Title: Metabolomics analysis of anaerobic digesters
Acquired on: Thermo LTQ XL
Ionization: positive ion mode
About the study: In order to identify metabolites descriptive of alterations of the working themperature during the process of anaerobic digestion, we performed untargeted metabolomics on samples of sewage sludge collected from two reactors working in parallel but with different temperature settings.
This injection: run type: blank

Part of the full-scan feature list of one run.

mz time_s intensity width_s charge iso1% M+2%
213.934 611 6.6e3 7 - - -
655.381 611 5.5e3 9 - - -
112.895 612 2.6e4 19 - - -
214.084 612 1.3e4 4 - - -
83.060 612 1.2e4 14 - - -
217.049 612 8.0e3 7 - - -
254.157 612 7.9e3 12 - - -
284.085 612 7.3e3 7 - - -
166.115 612 6.3e3 6 - - -
551.354 613 9.4e3 5 - - -
198.950 613 9.2e3 35 - - -
146.099 613 8.8e3 20 - - -
164.106 614 3.8e4 5 - - -
183.047 614 1.4e4 21 - - -
98.919 614 9.5e3 23 - - -
269.100 614 8.0e3 17 - - -
288.121 614 8.0e3 13 - - -
81.044 614 7.7e3 38 - - -
158.986 614 7.4e3 10 - - -
450.648 614 6.7e3 8 - - -
98.975 615 1.2e4 17 - - -
136.940 616 3.2e5 11 - - -
81.988 616 5.9e4 30 - - -
326.066 616 5.6e4 17 - - -
286.124 616 1.7e4 12 - - -
286.096 616 1.3e4 31 - - -
164.099 616 9.0e3 11 - - -
243.287 616 8.3e3 18 - - -
325.073 616 8.6e4 41 - - -
112.895 616 3.0e4 9 - - -
310.092 616 2.3e4 13 - - -
345.170 616 2.0e4 16 - - -
289.113 616 1.8e4 21 - - -
222.152 616 1.1e4 44 - - -
199.180 616 1.0e4 10 - - -
400.000 616 8.8e3 7 - - -
94.929 616 8.5e3 21 - - -
309.099 617 3.8e4 21 - - -
306.263 617 7.7e3 4 - - -
164.106 618 4.5e4 19 - - -
286.107 618 3.8e4 29 - - -
324.076 618 1.5e4 13 - - -
146.095 618 1.1e4 9 - - -
200.019 618 7.3e3 6 - - -
406.072 619 1.2e4 11 - - -
270.094 619 7.6e3 20 - - -
254.157 619 5.9e3 4 - - -
326.068 620 6.0e4 23 - - -
286.091 620 8.3e3 8 - - -
77.004 620 5.7e3 7 - - -
151.096 621 1.2e4 11 - - -
155.154 621 7.6e3 18 - - -
194.599 621 5.9e3 5 - - -
123.091 622 2.7e5 38 - - -
286.128 622 1.7e4 16 - - -
139.990 622 8.2e3 15 - - -
193.143 622 5.8e3 8 - - -
286.098 623 1.6e4 14 - - -
309.098 624 4.2e4 11 - - -
114.892 624 1.2e4 5 - - -
182.031 624 1.0e4 13 - - -
165.109 624 1.4e5 16 - - -
326.066 624 5.1e4 22 - - -
146.093 624 1.8e4 8 - - -
450.649 624 9.8e3 6 - - -
590.425 624 8.8e3 8 - - -
156.042 624 7.6e3 11 - - -
207.159 624 7.3e3 7 - - -
112.895 625 2.6e4 33 - - -
324.062 626 1.4e4 15 - - -
217.104 626 6.9e3 8 - - -
59.061 627 1.9e4 14 - - -
286.128 627 1.6e4 29 - - -
104.107 627 1.4e4 20 - - -
286.100 627 1.3e4 8 - - -
400.000 627 9.0e3 8 - - -
287.121 627 8.2e3 7 - - -
193.144 627 7.4e3 11 - - -
286.137 627 6.8e3 5 - - -
59.062 627 6.8e3 12 - - -
466.623 628 1.1e4 15 - - -
140.001 629 1.4e5 17 - - -
183.047 629 1.3e4 21 - - -
164.080 629 1.3e4 25 - - -
254.157 629 9.1e3 8 - - -
146.094 632 2.0e4 14 - - -
324.061 632 1.2e4 16 - - -
194.601 632 8.1e3 23 - - -
239.106 633 3.7e4 17 - - -
112.896 633 1.8e4 6 - - -
212.086 634 2.8e4 43 - - -
60.057 634 6.7e3 13 - - -
120.966 635 3.0e5 4 - - -
178.125 635 2.6e4 4 - - -
524.306 635 1.1e4 27 - - -
98.975 635 8.7e3 8 - - -
553.207 635 8.0e3 13 - - -
81.988 636 4.6e4 19 - - -
79.988 637 1.4e4 24 - - -
164.140 637 1.2e4 29 - - -
289.112 637 1.1e4 5 - - -
286.184 637 1.1e4 23 - - -
241.050 637 1.0e4 28 - - -
155.154 637 6.8e3 5 - - -
59.073 637 5.4e3 7 - - -
286.107 638 4.9e4 5 - - -
324.061 638 1.7e4 33 - - -
64.015 638 1.5e4 13 - - -
243.287 638 8.5e3 7 - - -
141.005 638 5.3e3 6 - - -
104.992 639 2.4e5 8 - - -
330.078 639 1.6e4 19 - - -
568.332 639 1.0e4 29 - - -
286.044 639 9.4e3 32 - - -
378.322 639 9.2e3 7 - - -
402.047 639 8.0e3 15 - - -
199.180 640 8.0e3 13 - - -
184.045 640 6.8e3 7 - - -
151.096 641 1.1e4 8 - - -
165.013 641 2.1e4 21 - - -
324.077 641 1.2e4 30 - - -
180.978 642 7.4e4 61 - - -
222.005 642 3.4e4 23 - - -
288.117 642 3.4e4 53 - - -
96.921 642 2.4e4 19 - - -
186.995 642 2.0e4 12 - - -
104.107 642 2.0e4 8 - - -
360.958 642 1.2e4 14 - - -
384.025 642 1.1e4 16 - - -
82.026 642 8.9e3 5 - - -
480.280 642 7.3e3 8 - - -
120.966 643 3.8e5 10 - - -
158.985 643 1.1e4 18 - - -
406.072 643 9.2e3 18 - - -
551.355 643 8.8e3 6 - - -
309.099 644 5.7e4 39 1 14 -
81.988 644 5.2e4 14 - - -
458.636 644 2.4e4 34 - - -
202.969 644 2.2e4 27 - - -
507.328 644 2.2e4 23 - - -
450.649 644 2.1e4 6 - - -
382.028 644 1.9e4 28 - - -
419.276 644 1.8e4 43 - - -
182.031 644 8.1e3 12 - - -
390.099 644 7.6e3 5 - - -
193.142 644 7.3e3 14 - - -
123.091 645 2.3e5 13 - - -
268.096 645 3.8e4 11 1 30 -
240.999 645 2.8e4 29 - - -
59.059 645 2.4e4 11 - - -
180.987 645 1.5e4 17 - - -
594.205 645 1.1e4 14 - - -
243.287 645 8.7e3 10 - - -
139.990 645 6.7e3 7 - - -
104.992 646 3.0e5 14 - - -
262.981 646 3.1e4 28 - - -
78.955 646 1.1e4 13 - - -
326.067 647 6.1e4 33 - - -
122.964 647 1.5e4 29 - - -
80.948 647 6.0e3 10 - - -
286.120 648 6.1e4 24 1 19 -
289.113 648 2.0e4 23 - - -
166.113 648 1.0e4 19 - - -
325.073 649 7.9e4 23 - - -
346.051 649 2.0e4 21 - - -
595.198 649 9.1e3 11 - - -
455.347 649 8.5e3 9 - - -
98.975 649 7.2e3 18 - - -
140.001 649 1.3e5 17 - - -
183.047 649 1.3e4 4 - - -
366.054 649 1.0e4 23 - - -
59.062 649 7.1e3 13 - - -
463.302 650 1.8e4 58 - - -
98.919 650 9.1e3 24 - - -
120.966 651 3.8e5 9 - - -
593.201 651 4.7e4 44 - - -
464.305 651 9.6e3 8 - - -
305.157 651 8.5e3 5 - - -
354.941 651 7.9e3 7 - - -
94.929 651 6.4e3 13 - - -
105.042 652 4.0e4 23 - - -
310.092 652 3.9e4 48 - - -
286.101 652 1.9e4 7 - - -
286.093 652 1.3e4 13 - - -
261.131 652 7.7e3 8 - - -
114.892 652 7.6e3 4 - - -
254.157 653 1.1e4 5 - - -
180.987 653 1.0e4 10 - - -
286.096 654 1.6e4 12 - - -
165.109 656 2.2e5 6 - - -
158.912 656 5.7e4 10 - - -
610.175 656 9.5e3 13 - - -
118.086 657 2.4e5 10 - - -
176.139 657 1.5e5 12 - - -
263.178 657 2.8e4 8 - - -
117.113 657 2.8e4 7 - - -
281.189 657 2.0e4 7 - - -
218.974 657 1.8e4 13 - - -
133.027 657 1.7e4 4 - - -
146.094 657 1.6e4 23 - - -
